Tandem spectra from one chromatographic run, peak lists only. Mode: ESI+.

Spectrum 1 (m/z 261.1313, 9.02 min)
112.9816/7
167.0751/9
175.1061/6
187.1107/7
202.8723/16
203.0527/7
210.8845/8
214.0907/8
218.1659/7
221.8665/6
227.1183/7
232.0766/13
241.0535/8
261.1316/100

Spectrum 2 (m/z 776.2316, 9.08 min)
147.0672/5
167.0561/8
207.0320/6
223.0650/32
224.0628/7
225.0428/12
266.9995/12
268.9996/7
281.0508/27
282.0522/10
285.0088/24
286.0080/8
297.0820/7
299.0624/46
300.0642/12
341.0167/23
342.0156/8
355.0691/100
356.0717/28
357.0687/19
359.0276/27
360.0310/8
371.1002/22
372.1016/8
415.0348/6
429.0840/15
430.0877/12
431.0851/5

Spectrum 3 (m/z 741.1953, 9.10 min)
147.0651/30
149.0449/42
167.0554/31
207.0339/13
221.0838/23
225.0432/25
236.1503/12
239.0980/37
281.0522/74
282.0525/20
283.0473/13
285.0105/13
299.0638/100
300.0642/22
301.0581/16
341.0177/42
342.0166/13
344.9744/18
355.0729/29
359.0276/45
361.0296/12
415.0375/41
416.0410/12
474.3763/25
475.3838/14
500.3895/18
738.6223/44
739.6309/31

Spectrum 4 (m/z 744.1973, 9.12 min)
147.0643/21
149.0449/47
167.0547/32
225.0473/32
226.0444/14
239.0952/41
266.9997/21
281.0481/42
282.0543/21
283.0540/17
285.0019/16
299.0616/100
300.0612/40
301.0585/17
302.0640/17
328.3028/13
341.0206/49
342.0245/39
343.0139/17
344.9804/23
355.0737/23
357.0633/13
359.0244/36
360.0269/22
415.0369/40
416.0412/12
417.0347/31
475.3723/16

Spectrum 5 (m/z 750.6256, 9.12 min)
147.1142/10
165.1630/8
195.0055/7
233.1260/7
239.1715/6
287.0158/5
294.2819/11
317.2599/8
335.0529/7
347.9634/10
387.0603/6
391.2525/7
399.2556/6
417.0738/7
422.3941/10
479.2143/5
510.3398/9
528.4952/9
563.5774/10
575.5236/9
577.4003/6
581.0163/7
623.3165/9
633.5488/6
659.2842/6
661.2933/7
748.4719/6
750.6281/100

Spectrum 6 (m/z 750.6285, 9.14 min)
135.1196/8
149.0362/3
163.1547/19
168.0731/7
184.0803/8
223.1968/9
257.2123/9
258.2354/6
317.0890/6
328.3101/8
337.2382/10
347.0101/8
380.8472/6
402.9618/7
469.4751/11
471.3918/5
489.3938/10
507.3376/5
524.9907/9
542.8932/5
575.5104/5
577.5039/7
580.2055/12
622.0110/6
646.9916/6
703.4513/8
748.7723/8
750.6221/100

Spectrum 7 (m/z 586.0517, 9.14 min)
131.0842/11
143.0869/4
165.9741/9
269.9430/10
281.3319/4
343.2273/8
351.0116/10
351.9589/9
382.6787/8
393.9396/13
395.2091/6
416.9507/8
425.1682/5
426.2470/8
433.9804/3
438.2310/5
441.1717/5
446.7237/10
475.9923/20
476.9885/7
486.1961/5
490.2316/8
528.4458/7
557.9484/9
558.0150/100
583.2794/5
584.2873/6
584.4276/6

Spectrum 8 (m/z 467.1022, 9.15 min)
201.0514/4
209.0247/4
226.0475/3
264.9239/3
286.0087/2
329.1643/3
334.1650/3
344.9974/3
346.0353/2
353.3020/3
361.0193/2
375.2231/3
420.4555/2
465.2341/2
467.1038/100

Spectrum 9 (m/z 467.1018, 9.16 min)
133.1219/8
155.0137/7
156.9858/3
167.0542/3
207.0298/4
223.0568/6
333.1159/6
341.0222/5
343.1758/4
363.0273/3
365.2444/5
394.2169/3
397.7711/4
413.4019/3
413.8082/2
467.0988/100

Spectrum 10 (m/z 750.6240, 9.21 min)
95.0883/14
116.0697/21
123.1031/13
163.1459/11
175.1369/12
185.1343/11
203.1424/10
219.2128/11
221.2360/14
245.0992/13
260.1576/13
286.0125/10
287.1389/10
366.9911/11
414.9554/11
470.3790/10
471.3971/9
489.2984/12
489.4123/10
500.3987/10
576.4987/16
583.2902/10
669.9222/12
732.5900/10
746.5941/13
747.4801/11
748.5179/12
750.6218/100

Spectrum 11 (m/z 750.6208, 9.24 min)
123.1188/8
137.1292/7
143.1071/6
149.1127/9
151.1505/9
161.1342/8
164.0070/7
173.0795/8
191.1810/13
414.2365/8
453.3369/6
469.3320/9
476.3000/7
495.3327/7
554.9192/7
563.4568/10
571.2181/6
578.5184/12
581.2100/6
605.4864/7
692.6375/7
706.4465/6
728.0118/6
732.5745/6
747.4904/6
748.4900/15
749.0215/24
750.6118/100

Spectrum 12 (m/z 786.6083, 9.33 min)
184.0751/100
185.0898/10
207.9822/6
281.0909/6
284.8098/7
285.8130/7
318.7895/7
349.9647/6
355.1385/7
451.3218/5
459.2869/6
471.3188/5
492.3893/6
497.2465/8
505.3042/5
527.9595/5
546.7668/5
547.4348/7
561.3104/5
601.5245/5
602.4960/5
617.5223/7
699.5533/10
700.7739/6
713.5588/5
739.4208/5
784.1142/9
784.1854/6

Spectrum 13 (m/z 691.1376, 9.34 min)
162.0573/13
175.1519/16
190.9086/23
197.1270/15
225.0576/18
263.2428/15
301.0454/15
327.0770/13
337.2640/16
342.0273/12
349.2407/21
352.0625/16
355.0676/20
373.1161/11
373.2556/13
393.2419/14
415.2286/15
427.3637/18
523.3007/15
549.5037/14
573.4084/11
575.4963/15
597.4813/26
617.8367/12
622.0222/16
646.7168/11
668.2075/15
691.1425/100

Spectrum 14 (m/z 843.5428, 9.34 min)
107.9683/93
166.9934/73
184.0742/58
203.1327/68
208.8927/63
261.9295/93
283.1221/76
310.1385/55
396.3341/100
411.3604/50
450.3829/46
491.3860/52
545.3655/42
562.0608/65
575.4765/55
578.4596/49
603.1954/71
605.4742/43
618.0676/56
669.1577/43
673.4728/51
729.0303/48
747.3929/64
759.3817/54
762.5048/64
763.5887/52
823.4978/51
826.4373/64

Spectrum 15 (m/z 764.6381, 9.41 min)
149.9375/11
223.0696/16
337.2345/13
381.2478/8
395.3123/19
439.4029/9
482.3777/9
483.3860/8
498.3833/21
499.3723/17
500.3951/46
502.4076/100
503.3259/14
503.4169/9
543.2405/16
597.4170/11
597.4573/13
613.6340/15
694.2444/9
724.0474/10
759.0264/9
760.5949/11
762.2242/11
762.5147/15
762.6004/10
762.8270/9
763.0175/17
764.6318/96

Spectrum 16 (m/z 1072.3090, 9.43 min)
223.0602/9
225.0441/6
239.0930/17
266.9988/8
285.0053/11
295.1028/13
297.0836/15
299.0666/13
322.0705/9
341.0225/18
355.0702/100
356.0741/36
357.0661/17
359.0291/30
360.0445/19
371.1067/49
373.0964/19
374.1059/9
413.8857/9
415.0464/11
429.0851/33
430.0921/27
431.0829/11
445.1062/12
446.1279/7
844.5649/8
903.1282/7
1040.6293/9

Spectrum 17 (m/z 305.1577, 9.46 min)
145.1046/15
168.0802/12
173.1080/15
177.0278/20
213.1635/9
263.0433/13
269.2231/6
303.1421/11
305.1565/100

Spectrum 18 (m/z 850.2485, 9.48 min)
147.0658/9
149.0426/7
221.0808/5
223.0655/15
224.0679/7
266.9996/5
281.0520/17
285.0056/8
299.0580/17
300.0604/7
341.0260/12
342.0158/7
355.0686/100
356.0754/23
357.0645/10
358.0733/7
359.0291/32
360.0277/13
371.1008/27
372.0970/11
373.0822/8
419.0040/6
429.0824/25
430.0899/10
431.0816/5
445.1100/8
446.1359/9
503.0979/6

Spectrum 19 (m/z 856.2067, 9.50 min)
223.0658/3
225.0435/3
268.9979/3
281.0544/3
282.0618/3
283.0468/4
285.0104/5
286.0103/3
287.0064/4
299.0648/5
300.0643/3
301.0657/3
343.0193/3
355.0707/14
356.0723/12
357.0691/17
358.0683/8
359.0291/6
359.0797/3
361.0292/4
363.0213/2
371.1068/4
373.0721/3
373.1000/3
430.0904/3
431.0867/5
432.0904/4
856.2061/100

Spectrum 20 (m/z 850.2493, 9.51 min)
149.0452/5
223.0636/22
224.0635/5
225.0453/5
267.0005/8
281.0504/12
282.0516/6
285.0105/14
297.0821/7
299.0629/28
300.0610/7
301.0603/3
341.0190/16
342.0195/5
355.0708/100
356.0701/30
357.0684/13
359.0288/23
360.0266/3
361.0277/4
371.1009/26
372.1032/8
373.0915/5
429.0879/21
430.0899/9
431.0897/4
445.1183/7
503.1043/3

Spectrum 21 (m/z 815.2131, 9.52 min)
147.0668/11
149.0453/13
167.0576/18
207.0342/9
221.0854/23
225.0430/23
239.0964/35
240.0960/9
267.0014/18
281.0519/28
282.0493/11
285.0108/26
286.0122/8
299.0634/52
300.0631/17
301.0591/12
326.9637/8
341.0171/17
344.9763/13
355.0708/100
356.0667/21
357.0685/19
359.0266/26
360.0310/12
400.9907/9
401.9892/7
415.0364/24
418.9909/10

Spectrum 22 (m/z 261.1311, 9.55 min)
147.0954/9
149.0578/8
176.0892/6
184.0971/5
203.0811/6
211.8796/11
215.8940/7
226.8952/8
242.2015/7
259.1219/15
261.1313/100

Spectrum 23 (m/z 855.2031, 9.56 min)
95.0907/11
120.9625/9
137.1289/9
209.0424/8
225.0466/9
225.0638/11
262.2407/8
267.0031/7
267.9973/8
269.0021/7
281.0493/25
286.0121/10
299.0621/7
300.0661/12
341.0133/12
343.9876/7
355.0707/37
356.0685/18
357.0727/11
359.0361/10
361.0356/9
429.0799/7
444.0609/8
520.0215/8
528.4599/8
617.5112/7
853.6117/11
855.2029/100

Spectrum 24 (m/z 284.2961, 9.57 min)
115.9635/9
116.9810/10
173.0052/9
174.8771/9
192.8714/5
200.8730/6
201.8574/8
215.8742/4
215.8911/6
217.8856/20
218.8708/12
219.8662/5
224.8805/11
226.9238/7
228.8673/12
228.9006/9
229.8764/23
230.8466/7
232.8992/11
233.9072/13
234.8856/11
241.0859/9
243.8848/13
251.9129/15
255.1192/10
282.2834/5
284.2974/100

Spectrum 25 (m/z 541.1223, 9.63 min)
149.0655/3
167.0626/5
173.0796/6
174.9370/4
224.0853/2
241.1563/4
249.2172/3
281.0643/4
282.2827/3
285.0020/2
299.0609/3
299.2915/3
300.0739/2
301.0313/2
301.0587/5
302.0555/3
303.0529/3
317.1330/3
345.9742/3
346.9751/6
358.0539/3
451.2302/3
517.9873/2
538.2585/4
539.3138/2
539.4276/4
539.4562/4
541.1219/100

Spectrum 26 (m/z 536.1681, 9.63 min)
147.0686/24
149.0435/24
167.0559/42
221.0849/14
223.0652/9
225.0428/20
239.1004/10
267.0033/9
281.0530/53
282.0491/23
282.2796/17
283.2802/9
299.0620/100
300.0597/22
318.7959/8
325.8127/8
326.9651/36
341.0195/7
342.0220/14
344.9740/21
346.9677/7
355.0831/8
359.0282/15
408.7820/10
415.0364/17
416.0404/12
417.0370/11
418.0305/7

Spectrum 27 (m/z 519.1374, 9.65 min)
149.0437/63
150.0424/10
151.0416/7
165.0775/8
167.0565/26
207.0311/12
221.0816/7
223.0639/16
225.0439/26
239.0938/11
240.0972/9
265.0269/8
281.0531/88
282.0444/12
282.0688/8
283.0371/20
299.0594/100
300.0615/27
301.0356/8
301.0598/9
324.9875/13
326.9647/23
341.0163/11
342.9955/14
344.9754/24
345.9737/7
415.0392/21
416.0403/6

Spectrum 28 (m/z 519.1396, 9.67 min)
116.9647/16
135.0800/14
147.0646/37
149.0481/77
151.0436/15
167.0571/28
207.0361/26
209.0121/12
225.0407/17
239.0980/22
267.0142/11
269.8285/13
281.0551/87
282.0511/29
282.7422/12
283.0118/14
283.0714/11
284.0452/14
299.0633/100
300.0677/32
301.0609/26
326.9658/29
327.9639/16
341.0345/17
344.9741/20
345.0021/12
415.0426/16
516.4767/14

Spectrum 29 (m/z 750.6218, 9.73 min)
109.1017/8
161.1345/10
186.0870/8
259.2358/11
287.1588/7
342.7754/7
355.3407/9
362.9793/6
400.0150/7
484.1252/8
492.1096/4
496.4482/6
501.2405/5
529.0618/6
577.5333/4
583.2842/6
595.3066/8
681.2767/3
685.9963/4
686.9920/3
706.3345/3
721.6883/8
746.5323/9
748.4966/6
750.6265/100

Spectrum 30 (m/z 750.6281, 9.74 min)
127.0752/8
133.9675/5
151.1436/7
200.1344/7
202.9767/6
260.9823/7
272.0815/7
298.2769/4
311.1205/4
368.9973/5
378.3163/6
448.4497/10
467.3734/4
474.3883/6
489.9021/7
517.1284/7
537.2546/5
562.9870/6
575.5101/14
576.4896/3
584.9742/7
609.4888/7
614.5625/6
630.5541/4
730.4661/5
746.5298/3
750.6208/100

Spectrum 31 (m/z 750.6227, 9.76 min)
124.9937/5
215.1784/4
222.1369/6
260.1202/7
285.2688/5
331.1690/6
365.1270/4
394.3590/4
395.7999/5
399.1403/2
406.3328/3
443.0504/3
468.4738/4
514.6282/4
525.0656/4
587.4338/4
613.9185/4
613.9672/2
667.5574/4
681.1965/3
693.4393/2
746.4509/6
748.5848/3
750.6196/100

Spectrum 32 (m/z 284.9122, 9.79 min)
115.9565/19
116.1114/27
117.9569/28
118.9687/31
160.9847/27
172.8572/20
174.8810/22
175.8743/13
190.1116/13
199.0790/13
213.8842/33
214.8859/25
215.1341/17
215.8918/100
216.8939/20
226.8893/16
229.8578/11
230.8674/42
233.9035/80
235.9045/31
236.8854/26
238.8776/17
243.8892/35
245.8815/25
251.8831/18
251.9103/20
261.8996/60
283.1932/17

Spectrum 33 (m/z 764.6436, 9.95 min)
162.1143/12
229.1429/15
236.1416/35
270.9958/11
288.0468/19
312.1237/23
365.3074/12
448.0390/12
467.1685/12
480.3667/10
482.2654/16
482.3793/9
483.3849/14
498.3820/18
502.4029/40
502.4386/32
503.4368/20
511.1458/10
521.4150/13
621.4764/10
633.1010/16
674.5443/22
675.5381/10
681.2827/10
761.6268/14
761.7174/15
762.7817/12
764.6354/100

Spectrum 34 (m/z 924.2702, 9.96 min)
221.0850/4
223.0646/19
225.0382/7
266.9970/5
281.0493/14
285.0106/11
286.0083/4
297.0816/8
299.0619/22
300.0603/6
341.0167/17
342.0170/6
355.0701/100
356.0708/28
357.0642/22
359.0289/33
360.0229/5
361.0320/5
371.1032/47
372.1016/10
373.0875/8
415.0343/5
429.0858/31
430.0920/12
431.0884/7
445.1161/9
446.1190/4
503.1108/4

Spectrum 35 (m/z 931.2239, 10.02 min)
149.0393/17
281.0801/15
283.0451/21
298.0534/10
300.0600/10
300.0826/9
355.0705/11
356.0711/15
357.0432/9
358.0777/21
362.0288/15
371.1071/11
372.0986/9
375.0938/13
448.1107/15
489.0267/12
524.3737/8
553.8498/9
581.3818/11
642.9294/10
673.5395/9
708.1400/9
723.8589/10
763.3326/15
871.6961/8
927.2436/11
929.2355/100
931.2334/82

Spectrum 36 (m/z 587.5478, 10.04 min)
119.9559/18
198.0033/12
269.9369/11
316.0965/14
393.9662/12
409.2199/14
413.9623/17
419.1113/11
455.9849/12
459.3136/13
462.2797/7
527.2844/8
548.9748/12
558.0137/6
558.9593/11
559.0072/10
585.2917/9
587.5423/100

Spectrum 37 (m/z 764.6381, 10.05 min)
164.0087/16
184.0678/17
221.1598/12
236.1567/39
236.1852/11
245.0350/11
258.9924/10
261.2271/15
264.2335/10
299.1197/10
330.8660/12
347.0043/15
423.1776/12
437.0347/10
500.3932/28
501.4002/21
502.4085/50
503.3907/9
577.3791/10
636.0016/16
637.0412/16
674.4387/11
676.5542/17
705.4224/14
760.6135/12
761.6080/14
762.5833/9
764.6398/100

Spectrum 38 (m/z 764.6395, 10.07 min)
236.1494/50
333.2416/8
351.1662/9
419.3045/10
482.3844/7
484.3939/9
485.0154/17
485.4127/10
498.3884/11
499.3888/21
500.4073/16
501.3896/12
502.3218/11
502.3519/12
502.4211/9
513.2499/16
546.9828/11
570.0400/9
673.5518/8
675.5214/10
687.5873/7
700.9650/8
721.1083/7
761.6132/14
762.5280/14
762.6166/13
762.7243/9
764.6447/100

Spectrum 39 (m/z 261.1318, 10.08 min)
123.1166/5
133.1016/7
136.0761/11
185.9716/11
199.0864/8
220.0831/7
220.8638/5
230.8643/7
258.1638/6
261.1340/100

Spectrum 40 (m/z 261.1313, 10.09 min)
109.0706/13
130.9733/10
176.9645/8
179.0704/13
179.1104/11
205.1626/6
207.0952/11
215.8966/9
240.1153/10
261.1306/100

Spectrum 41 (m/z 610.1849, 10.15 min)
98.0283/11
117.0725/9
149.0491/17
151.0471/15
221.0903/46
226.0442/8
239.0989/18
240.1011/9
265.0128/8
267.0035/11
267.9988/10
281.0550/20
285.0153/33
286.0112/12
299.0634/24
300.0627/9
302.0744/8
328.0706/8
333.1964/8
355.0689/100
355.1185/12
356.0722/26
357.0768/15
373.0986/10
402.0818/9
415.0341/13
419.9959/11
489.0697/8

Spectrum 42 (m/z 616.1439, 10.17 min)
148.0690/21
167.0585/49
169.0586/26
221.0828/25
222.0851/27
223.0852/39
240.0976/42
241.0986/35
267.0001/45
267.9904/34
268.9945/45
270.9984/26
281.0566/37
282.0594/55
285.0142/26
287.0063/51
288.0074/37
300.0676/50
301.0586/28
355.0693/37
356.0697/72
357.0656/89
358.0694/80
359.0654/50
360.0692/36
402.9815/33
404.9873/23
616.1414/100

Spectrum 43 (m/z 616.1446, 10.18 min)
149.0458/25
167.0576/24
221.0820/23
239.0956/48
240.0990/23
241.0945/20
243.0897/18
268.9992/18
281.0498/22
283.0600/23
285.0108/23
286.0152/16
287.0084/30
289.0074/18
299.0642/18
300.0657/18
301.0627/62
302.0620/21
355.0675/40
356.0669/23
357.0654/86
358.0665/57
359.0703/47
402.9849/28
403.9738/16
404.9747/15
419.0335/20
616.1390/100

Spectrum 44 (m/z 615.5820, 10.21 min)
149.0451/11
169.0663/12
221.0844/19
239.0973/22
240.0919/17
241.0942/21
267.0012/30
267.9983/19
269.0086/24
269.9949/22
271.0014/16
281.0544/19
283.0477/27
284.0435/11
300.0630/19
330.9583/17
346.9712/13
355.0712/23
356.0713/32
357.0757/48
358.0660/21
375.0952/12
393.9551/11
402.9908/14
403.9945/17
416.0351/11
422.9922/11
615.5753/100

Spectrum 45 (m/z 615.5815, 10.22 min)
115.9684/8
118.9554/9
132.9899/8
148.0854/7
167.0541/7
221.0145/6
221.0841/8
222.0876/11
223.0832/8
224.0791/7
241.0786/9
270.9762/7
281.0482/13
283.0501/24
284.0512/8
285.0105/11
287.0052/14
299.0690/19
300.0583/17
327.9656/11
346.9760/10
356.0728/8
357.0657/19
358.0675/8
400.9980/6
418.9988/6
613.1899/9
615.5814/100

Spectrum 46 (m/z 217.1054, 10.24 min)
97.0771/19
133.9264/14
175.1218/15
188.1197/11
191.1205/8
201.1347/10
217.1056/100

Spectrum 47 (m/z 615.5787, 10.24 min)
147.0719/14
209.0310/10
223.0940/18
240.0982/12
276.0966/13
283.0457/18
287.0044/24
299.0607/11
301.0673/13
338.2172/11
340.1989/14
355.1468/12
357.0735/26
358.0714/33
401.0046/8
417.0351/13
421.0121/11
435.9447/9
467.9703/9
476.4810/10
535.9814/11
550.9952/12
555.4429/11
558.0474/14
561.0218/10
612.6594/11
613.5502/12
615.5770/100

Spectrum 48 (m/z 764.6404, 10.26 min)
116.9702/10
148.0709/9
193.0053/7
221.0913/9
236.1482/8
237.1504/18
284.0055/7
299.0559/7
301.0616/11
311.2631/8
326.8518/8
327.0428/9
334.2170/7
362.0295/6
419.0414/6
431.1417/8
480.3569/9
482.4028/10
498.3941/10
499.3669/8
500.3861/18
501.5267/7
503.3894/7
603.5408/7
674.5455/12
683.4473/7
762.5058/20
764.6393/100

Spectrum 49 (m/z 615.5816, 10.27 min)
115.9653/6
149.0483/7
217.1156/9
221.0841/9
240.0982/9
251.0585/6
267.9983/7
269.0168/8
276.1248/6
287.0037/5
301.0687/6
317.0819/4
345.9822/7
347.0076/6
355.0981/4
357.0689/11
402.9942/7
413.4143/5
429.2309/5
473.9603/6
483.3453/5
488.0976/7
511.1631/7
518.5051/5
526.2684/6
579.2391/6
612.4211/4
615.5814/100

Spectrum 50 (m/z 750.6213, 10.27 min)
123.1153/9
138.0593/15
144.1130/11
168.9835/10
311.2571/7
344.9795/8
355.1423/16
396.9945/9
423.7639/13
429.3111/9
465.2311/8
470.3688/8
508.0938/4
520.1805/11
569.2705/6
578.4992/7
579.2083/8
662.0294/10
670.9088/7
685.3897/7
706.0220/8
727.9879/9
747.4420/7
747.5908/8
748.5814/7
750.6276/100

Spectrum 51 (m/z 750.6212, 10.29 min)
116.0866/5
123.0180/7
162.9937/4
185.1369/5
189.0515/3
200.1251/6
236.0842/5
262.2227/5
315.9096/5
373.2399/6
450.9984/2
457.1632/4
470.3939/3
479.2132/2
575.4691/8
576.5020/5
591.2811/3
665.4632/3
683.9613/5
707.5170/4
735.7155/5
747.4836/4
747.5601/7
747.6749/2
750.6196/100

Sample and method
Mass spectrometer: maXis
Run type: blank
Method: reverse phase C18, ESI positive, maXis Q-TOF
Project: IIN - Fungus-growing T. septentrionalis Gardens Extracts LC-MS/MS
